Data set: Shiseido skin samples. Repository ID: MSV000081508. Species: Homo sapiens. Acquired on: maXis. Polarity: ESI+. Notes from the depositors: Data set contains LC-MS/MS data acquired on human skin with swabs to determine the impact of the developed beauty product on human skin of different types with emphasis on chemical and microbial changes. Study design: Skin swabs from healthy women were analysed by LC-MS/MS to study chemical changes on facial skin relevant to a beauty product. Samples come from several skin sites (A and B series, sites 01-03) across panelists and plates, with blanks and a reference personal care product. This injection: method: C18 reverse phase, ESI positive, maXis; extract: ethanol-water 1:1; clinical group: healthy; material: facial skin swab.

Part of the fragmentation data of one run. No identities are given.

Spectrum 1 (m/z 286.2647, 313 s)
268.262 100
106.087 41
238.251 19
269.272 14
275.148 13
156.097 11
239.259 11
240.914 8
258.891 8
251.258 7

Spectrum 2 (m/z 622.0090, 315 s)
103.075 100
133.086 84
117.088 74
147.101 66
175.093 58
619.383 56
185.082 54
540.016 45
269.937 44
421.238 44

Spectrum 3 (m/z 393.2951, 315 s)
350.422 100
267.188 88
335.305 77
290.259 75
105.077 74
241.075 71
351.964 65
360.008 65
193.768 60
268.265 56

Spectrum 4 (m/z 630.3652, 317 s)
627.903 100
89.057 84
628.415 79
177.119 78
133.084 52
475.414 41
611.346 39
362.371 37
161.118 34
469.234 33

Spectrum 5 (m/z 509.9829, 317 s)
507.502 100
177.116 36
487.963 35
179.108 33
395.477 31
117.094 30
407.770 29
89.061 28
137.064 28
236.977 28

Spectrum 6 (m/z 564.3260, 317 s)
103.075 100
561.329 81
147.098 73
117.090 65
133.082 58
191.135 47
182.123 47
131.104 46
549.330 46
169.108 43

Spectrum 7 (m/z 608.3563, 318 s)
605.340 100
496.795 79
330.725 66
606.791 63
173.063 59
483.447 59
589.355 59
505.844 58
177.132 57
227.140 57

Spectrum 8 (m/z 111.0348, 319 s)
97.028 100
100.034 92
79.015 86
88.021 66
108.018 32
109.037 30
74.974 24
90.912 7

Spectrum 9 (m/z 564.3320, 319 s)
103.073 100
89.059 70
133.084 70
561.369 60
477.232 50
561.874 50
175.170 45
127.076 43
145.086 39
281.146 39

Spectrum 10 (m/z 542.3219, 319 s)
542.329 100
133.087 23
143.107 17
491.109 16
225.163 13
121.100 13
359.883 12
166.026 12
362.965 12
217.122 12

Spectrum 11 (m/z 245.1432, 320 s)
235.927 100
228.233 88
228.201 61
226.215 57
242.920 55
195.104 49
145.091 45
227.197 40
161.957 17

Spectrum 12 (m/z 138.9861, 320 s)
120.980 100
102.972 64
102.999 15
84.957 8

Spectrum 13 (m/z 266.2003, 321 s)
248.939 100
206.911 71
257.942 68
245.062 48
247.955 33

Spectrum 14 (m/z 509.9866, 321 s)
507.500 100
498.498 46
451.510 36
508.007 34
134.088 33
133.091 25
304.105 22
501.029 21
329.205 21
499.160 21

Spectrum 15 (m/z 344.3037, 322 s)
308.295 100
326.308 31
309.294 20
290.275 11
327.306 11
279.281 10
184.942 7
77.008 7
249.055 7
147.066 7

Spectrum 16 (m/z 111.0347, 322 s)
97.027 100
79.029 90

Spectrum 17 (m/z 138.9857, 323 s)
102.969 100
84.958 69
120.979 41
120.041 16

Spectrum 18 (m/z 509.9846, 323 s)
507.502 100
89.057 54
133.084 48
177.110 42
147.105 31
433.721 26
117.090 24
498.493 24
103.078 23
221.132 23

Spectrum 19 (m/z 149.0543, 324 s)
105.033 100
112.954 15
113.962 14
106.037 13
111.968 11

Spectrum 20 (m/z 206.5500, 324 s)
105.032 100
197.009 45
160.990 26
204.053 12
105.079 12
184.001 8
106.037 7
107.036 7
177.001 6
152.950 5

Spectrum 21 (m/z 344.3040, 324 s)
308.298 100
149.060 71
309.294 48
326.305 40
108.056 38
85.104 35
242.246 33
327.192 32
265.146 29
278.283 28

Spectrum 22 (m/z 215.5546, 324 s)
105.034 100
195.049 33
184.939 24
106.037 22
186.048 22
203.964 19
179.004 19
198.953 17
180.005 16
197.008 13

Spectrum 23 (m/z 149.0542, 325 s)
105.034 100
132.080 31
129.956 20
122.016 15
82.959 6

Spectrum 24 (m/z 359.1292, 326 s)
341.130 100
190.955 61
323.118 32
172.941 28
136.920 17
154.932 13
159.076 11
162.138 10
193.162 10
208.968 9

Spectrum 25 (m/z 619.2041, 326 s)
469.041 100
337.104 81
529.341 71
343.190 64
243.942 62
461.464 59
225.937 57
113.026 54
615.902 54
146.093 53

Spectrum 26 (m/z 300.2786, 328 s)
282.278 100
283.280 24
264.268 9
252.265 7
253.271 7
229.895 3
155.101 3
265.254 3
263.081 3
270.922 3

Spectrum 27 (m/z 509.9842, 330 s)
498.490 100
507.487 49
507.301 31
153.144 28
317.951 27
442.239 26
457.518 26
197.102 26
163.074 25
207.161 25

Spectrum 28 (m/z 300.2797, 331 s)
282.278 100
283.285 25
252.271 18
110.068 11
179.180 11
229.074 11
247.089 10
194.081 9
280.906 9
226.872 8

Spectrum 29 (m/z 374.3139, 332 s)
255.231 100
256.233 21
215.094 14
366.673 12
95.087 11
312.981 11
364.710 11
220.070 10
323.056 10
347.079 10

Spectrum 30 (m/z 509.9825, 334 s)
133.086 100
498.495 95
499.494 64
177.118 47
103.074 46
508.012 43
263.097 40
95.008 40
435.253 40
451.490 39

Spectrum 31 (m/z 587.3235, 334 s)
569.333 100
399.240 91
227.128 65
133.087 64
415.228 51
331.109 45
283.907 27
315.268 26
585.336 25
549.161 24

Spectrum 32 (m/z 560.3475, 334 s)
133.086 100
104.081 93
560.355 87
558.310 59
105.071 56
411.367 55
327.196 53
521.773 52
454.775 51
389.390 50

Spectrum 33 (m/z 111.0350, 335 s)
97.027 100
74.974 47
100.028 45
88.024 18

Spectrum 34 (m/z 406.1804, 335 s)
388.185 100
389.187 37
338.399 25
250.007 20
390.178 19
263.163 19
189.011 18
389.866 18
203.054 17
213.072 17

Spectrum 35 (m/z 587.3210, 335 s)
587.324 100
399.239 94
133.083 56
569.333 53
333.198 44
227.124 38
191.077 37
426.963 35
233.121 35
585.331 33

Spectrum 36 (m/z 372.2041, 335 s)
162.020 100
269.267 18
268.266 17
370.296 17
316.125 16
349.891 15
265.232 15
133.033 14
253.069 14
263.076 12

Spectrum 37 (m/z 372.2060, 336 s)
162.019 100
268.267 26
161.093 13
331.137 13
267.865 12
98.986 12
145.046 12
307.075 10
331.218 10
101.053 10

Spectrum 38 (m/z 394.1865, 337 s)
390.027 100
226.164 91
243.075 89
245.069 83
169.943 81
383.706 81
263.090 79
229.081 77
169.055 69
392.290 61

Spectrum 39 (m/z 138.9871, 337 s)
102.968 100
138.991 88
84.956 58
120.976 14

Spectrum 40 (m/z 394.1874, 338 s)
394.193 100
350.876 39
392.167 28
347.191 28
364.382 28
362.354 27
115.076 27
380.992 24
149.020 23
388.191 23

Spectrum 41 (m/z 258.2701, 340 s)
240.269 100
251.106 98
256.295 95
231.116 82
90.061 80
201.107 67
189.007 57
238.825 43
186.995 41
189.799 13

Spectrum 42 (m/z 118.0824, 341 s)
118.085 100
95.033 13
83.013 11
87.834 3

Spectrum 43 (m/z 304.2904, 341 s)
212.235 100
91.054 86
213.239 50
116.984 24
96.995 19
287.090 18
169.062 18
105.069 17
302.310 16
135.113 14

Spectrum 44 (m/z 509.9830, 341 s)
507.503 100
203.105 37
507.309 29
177.113 27
456.928 26
173.096 26
488.482 24
420.785 22
329.867 22
498.551 21

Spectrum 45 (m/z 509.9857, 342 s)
507.504 100
444.309 96
141.098 47
321.923 46
431.183 43
229.927 43
255.075 41
223.162 40
415.883 39
133.087 38

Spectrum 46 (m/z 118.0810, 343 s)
100.071 100

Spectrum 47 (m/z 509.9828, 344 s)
498.486 100
507.502 73
229.926 56
83.052 52
439.755 51
473.799 45
424.376 43
239.102 43
490.280 41
133.100 39

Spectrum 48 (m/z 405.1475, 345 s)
351.134 100
387.156 99
240.981 88
289.220 51
218.060 46
277.005 45
367.296 42
387.215 41
378.987 40
259.182 39

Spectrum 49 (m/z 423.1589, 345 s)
405.159 100
406.172 18
387.155 17
351.134 8
388.156 8
240.984 8
369.146 8
421.258 7
370.138 7
421.130 6

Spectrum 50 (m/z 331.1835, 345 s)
329.357 100
291.898 80
313.181 68
147.083 59
183.031 53
314.183 51
295.164 50
271.210 46
274.898 46
315.237 46

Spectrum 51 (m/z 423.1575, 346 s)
405.159 100
406.165 24
369.136 22
387.149 17
351.128 12
277.008 11
407.155 7
370.139 6
291.024 6
405.430 6

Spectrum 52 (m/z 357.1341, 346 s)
355.152 100
190.958 37
341.182 33
208.963 32
291.028 31
137.096 29
309.032 26
355.188 23
337.094 22
355.296 21

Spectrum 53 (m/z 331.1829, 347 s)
253.213 100
313.183 72
329.217 33
315.177 28
237.220 27
239.904 26
213.058 24
312.188 24
194.128 24
238.872 23

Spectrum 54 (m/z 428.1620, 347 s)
423.171 100
405.162 60
417.006 34
387.147 22
426.139 17
297.871 16
359.080 14
411.192 14
228.085 14
205.188 14

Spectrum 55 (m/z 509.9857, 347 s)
507.498 100
498.493 47
508.298 44
494.243 38
131.069 34
507.995 34
147.099 34
89.059 32
299.082 30
163.109 29

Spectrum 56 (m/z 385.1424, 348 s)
367.146 100
261.173 52
305.196 48
287.192 35
349.143 25
323.208 23
368.158 22
241.141 21
322.984 20
217.106 20

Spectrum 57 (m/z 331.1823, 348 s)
253.210 100
313.179 77
329.230 39
123.118 34
329.254 29
149.131 25
236.209 21
172.016 19
248.935 19
290.909 18

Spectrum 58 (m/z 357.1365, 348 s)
355.160 100
353.169 39
272.900 38
283.278 36
281.895 33
348.024 33
190.956 32
192.882 32
160.949 31
165.087 30

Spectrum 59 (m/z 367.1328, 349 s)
243.159 100
305.203 67
259.160 47
287.189 45
261.171 42
304.188 41
349.130 38
358.885 36
365.273 33
365.156 33

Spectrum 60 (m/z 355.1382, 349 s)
353.197 100
353.283 94
154.932 88
329.892 88
319.107 84
303.154 79
335.193 78
353.133 78
240.132 73
347.657 71

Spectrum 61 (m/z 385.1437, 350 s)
367.143 100
287.189 83
349.136 64
243.161 60
305.201 60
328.007 48
167.078 47
231.115 47
227.058 44
368.150 43

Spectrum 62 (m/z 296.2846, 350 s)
266.959 100
281.162 43
149.113 11

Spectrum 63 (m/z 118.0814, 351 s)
99.674 100
101.109 79

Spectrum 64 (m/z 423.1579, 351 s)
421.339 100
405.160 79
406.170 45
329.883 22
387.144 21
341.882 20
411.087 19
318.285 19
351.126 18
363.324 18

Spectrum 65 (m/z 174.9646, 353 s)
136.072 100
163.965 83
132.951 74
130.038 66
169.951 60
172.973 50

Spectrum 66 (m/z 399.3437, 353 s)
296.294 100
297.298 32
397.259 7
388.862 3
165.019 3
305.152 3
298.306 3
251.186 3
396.160 3
359.873 2

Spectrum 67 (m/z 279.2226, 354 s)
137.133 100
195.133 72
209.150 48
191.141 48
223.168 47
95.085 43
177.131 41
109.071 35
260.909 34
91.053 34

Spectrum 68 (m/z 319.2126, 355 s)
301.214 100
288.172 69
299.899 60
91.053 56
214.913 49
137.979 48
262.917 45
274.136 45
260.081 41
283.167 39

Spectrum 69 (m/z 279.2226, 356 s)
95.084 100
123.117 40
191.141 31
109.100 26
150.138 17
123.078 17
202.953 16
181.120 15
81.071 15
96.093 14

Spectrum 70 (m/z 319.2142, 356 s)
297.984 100
272.885 80
303.001 62
301.248 61
301.128 54
106.085 52
196.909 15

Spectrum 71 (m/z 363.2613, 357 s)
345.270 100
135.064 96
327.252 69
346.271 47
193.193 45
155.086 42
347.148 40
346.928 35
295.119 34
117.039 33

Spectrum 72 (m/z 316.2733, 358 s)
117.997 100
109.066 94
254.874 90
251.213 87
239.947 86
209.051 73
255.226 70
271.115 66
285.138 63
288.875 20

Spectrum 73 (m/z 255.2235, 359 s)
237.225 100
219.210 46
255.226 46
139.106 42
238.226 42
220.216 37
117.968 34
116.079 32
185.148 31
188.916 30

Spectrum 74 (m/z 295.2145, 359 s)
293.205 100
185.175 51
101.064 43
215.025 42
219.206 36
125.094 36
239.134 35
280.233 33
276.938 33
244.119 32

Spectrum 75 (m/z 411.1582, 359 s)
243.164 100
261.175 94
349.223 84
393.163 78
105.071 75
246.876 69
395.190 61
287.189 61
376.193 58
242.163 57

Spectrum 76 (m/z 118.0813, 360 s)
100.027 100
102.969 58
108.122 25

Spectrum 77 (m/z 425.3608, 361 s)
322.311 100
323.310 26
367.174 6
336.877 6
223.117 6
387.818 6
143.108 5
153.011 5
165.088 5
312.726 4

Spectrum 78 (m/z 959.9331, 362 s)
789.329 100
373.150 62
697.353 60
875.303 56
957.563 56
489.262 53
919.476 51
726.566 50
637.187 49
825.953 49

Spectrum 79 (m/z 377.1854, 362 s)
297.238 100
298.249 22
321.039 16
308.898 14
84.108 13
147.080 13
312.886 12
255.875 12
283.163 12
243.121 12

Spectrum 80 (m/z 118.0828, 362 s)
118.085 100
100.023 15
100.098 3

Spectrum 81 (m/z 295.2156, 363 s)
179.146 100
270.917 48
226.123 41
149.132 38
266.966 36
236.910 34
185.138 34
277.139 34
139.137 33
127.064 33

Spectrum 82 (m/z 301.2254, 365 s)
209.192 100
227.198 38
135.121 24
233.892 21
95.089 20
95.073 19
121.095 16
299.359 15
107.083 15
284.049 15

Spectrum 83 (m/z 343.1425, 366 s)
163.075 100
105.030 33
164.078 15
312.877 15
163.107 11
300.161 9
191.044 8
91.052 7
327.270 7
291.134 5

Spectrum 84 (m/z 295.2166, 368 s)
277.215 100
151.109 69
231.210 38
153.126 28
236.109 24
199.143 23
249.218 22
292.085 22
129.070 21
95.070 21

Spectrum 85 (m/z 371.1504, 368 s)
300.920 100
129.054 99
369.155 91
245.070 88
259.189 70
369.219 69
219.174 67
312.845 57
346.205 50
351.169 42

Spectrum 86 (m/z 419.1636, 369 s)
341.265 100
383.158 48
365.145 41
401.162 39
384.160 13
401.668 12
277.021 11
342.266 11
212.994 11
354.998 11

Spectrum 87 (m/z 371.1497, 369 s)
154.039 100
369.156 92
271.006 88
345.211 88
190.954 82
174.138 79
271.151 75
181.059 73
301.086 71
255.247 70

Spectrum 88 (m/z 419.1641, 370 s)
383.152 100
401.165 71
365.158 39
417.260 39
277.009 31
257.100 27
357.666 25
339.883 25
394.189 25
171.116 24

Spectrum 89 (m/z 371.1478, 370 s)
369.165 100
190.990 32
299.148 32
353.207 24
190.945 23
335.295 23
295.196 21
331.212 20
176.972 20
135.116 19

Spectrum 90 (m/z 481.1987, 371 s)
401.251 100
375.246 92
241.151 77
225.154 41
287.186 34
339.155 32
419.291 31
310.153 30
427.333 30
305.206 28

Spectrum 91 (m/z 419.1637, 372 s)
365.145 100
401.162 83
383.163 67
385.151 50
260.919 38
400.792 37
202.055 32
402.663 32
411.705 32
336.893 31

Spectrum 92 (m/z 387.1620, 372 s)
369.159 100
237.221 83
208.963 50
375.875 27
385.219 26
312.847 26
117.057 26
380.691 25
173.021 25
105.069 25

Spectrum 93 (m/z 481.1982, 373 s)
401.256 100
419.266 82
375.234 63
400.881 52
479.293 50
262.192 48
427.980 46
331.366 46
209.094 45
243.170 45

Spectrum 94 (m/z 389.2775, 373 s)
387.172 100
190.957 81
369.162 61
99.041 56
371.273 56
255.225 53
371.161 50
372.283 46
135.068 43
237.221 41

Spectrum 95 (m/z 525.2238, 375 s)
445.284 100
514.792 55
262.944 52
219.188 47
261.174 46
500.489 46
337.308 44
419.271 44
435.877 44
507.491 44

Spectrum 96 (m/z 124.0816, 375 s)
124.085 100
124.036 36
123.090 17
123.051 14
124.059 12

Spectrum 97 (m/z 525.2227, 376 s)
445.288 100
446.287 53
243.163 47
331.212 44
357.233 40
287.192 34
523.372 33
401.259 31
419.276 29
487.136 25

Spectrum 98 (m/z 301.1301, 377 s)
283.261 100
274.140 98
285.245 98
215.078 95
203.075 85
281.152 85
263.898 80
293.162 72
285.282 68
256.222 67

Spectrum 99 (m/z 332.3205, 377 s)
240.262 100
282.907 49
91.053 39
206.981 32
223.205 32
195.169 24
253.994 17
330.235 16
275.114 11

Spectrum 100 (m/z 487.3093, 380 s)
247.879 100
133.095 77
127.072 75
390.344 70
485.329 61
373.215 60
193.160 56
290.897 55
163.024 52
312.675 52

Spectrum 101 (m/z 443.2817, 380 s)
419.180 100
267.092 67
401.165 62
364.702 61
195.106 54
431.040 50
109.100 49
147.121 37
430.064 36
409.341 36

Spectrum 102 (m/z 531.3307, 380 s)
529.364 100
306.896 59
330.388 59
520.800 58
524.990 55
442.486 52
133.085 50
253.216 48
231.125 48
245.064 48

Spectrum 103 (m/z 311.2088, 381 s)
292.899 100
279.094 83
274.895 70
132.995 67
236.864 66
85.099 54
235.245 51
309.335 45
232.935 44
301.229 18

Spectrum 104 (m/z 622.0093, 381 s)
619.306 100
620.312 48
499.367 13
133.086 9
267.939 8
520.943 6
176.105 6
288.931 6
177.108 5
531.257 5

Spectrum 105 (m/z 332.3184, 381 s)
236.873 100
149.060 96
131.091 93
227.116 89
240.283 66
313.284 58
308.998 53
276.911 39
226.006 28
203.252 18

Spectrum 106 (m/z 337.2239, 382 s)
293.859 100
330.884 74
335.209 65
307.188 63
290.891 63
318.710 56
321.047 44
318.916 42
300.104 34
270.999 32

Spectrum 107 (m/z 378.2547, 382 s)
140.040 100
293.849 23
360.850 19
355.219 17
263.233 16
347.706 14
378.251 14
264.090 13
266.148 12
343.012 12

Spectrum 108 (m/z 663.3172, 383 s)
543.388 100
661.399 96
389.770 71
544.377 54
452.166 51
516.806 49
500.360 48
573.754 48
646.972 47
661.610 47

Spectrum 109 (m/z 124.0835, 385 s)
124.086 100
123.054 18

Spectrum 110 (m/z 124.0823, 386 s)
108.541 100

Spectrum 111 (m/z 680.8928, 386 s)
678.440 100
184.075 67
332.863 51
677.926 51
650.399 46
495.293 41
519.269 39
538.955 38
133.089 33
540.575 33

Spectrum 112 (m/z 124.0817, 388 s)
97.078 100
110.970 83

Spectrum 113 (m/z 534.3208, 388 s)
89.058 100
532.334 85
531.328 75
531.842 66
133.085 60
177.109 50
532.381 48
257.255 40
199.129 39
377.197 34

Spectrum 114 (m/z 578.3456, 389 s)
227.202 100
576.420 17
103.075 16
228.204 15
393.220 11
123.076 9
159.113 9
89.055 8
131.076 8
227.161 8

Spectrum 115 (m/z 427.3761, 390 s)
324.329 100
325.329 28
309.293 12
237.074 10
407.177 10
368.892 9
139.110 8
424.498 8
233.996 8
424.188 7

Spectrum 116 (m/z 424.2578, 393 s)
133.087 100
316.169 42
117.091 41
232.122 35
295.012 31
421.769 30
391.210 30
85.099 30
385.189 28
90.045 27

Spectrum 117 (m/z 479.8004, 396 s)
227.199 100
183.176 29
228.204 27
401.230 13
147.102 12
399.310 11
387.224 11
421.000 10
457.219 10
466.400 10

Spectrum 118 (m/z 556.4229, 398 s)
539.417 100
540.419 57
133.084 47
89.057 26
177.109 25
169.198 22
371.226 19
213.220 18
495.384 17
353.214 15
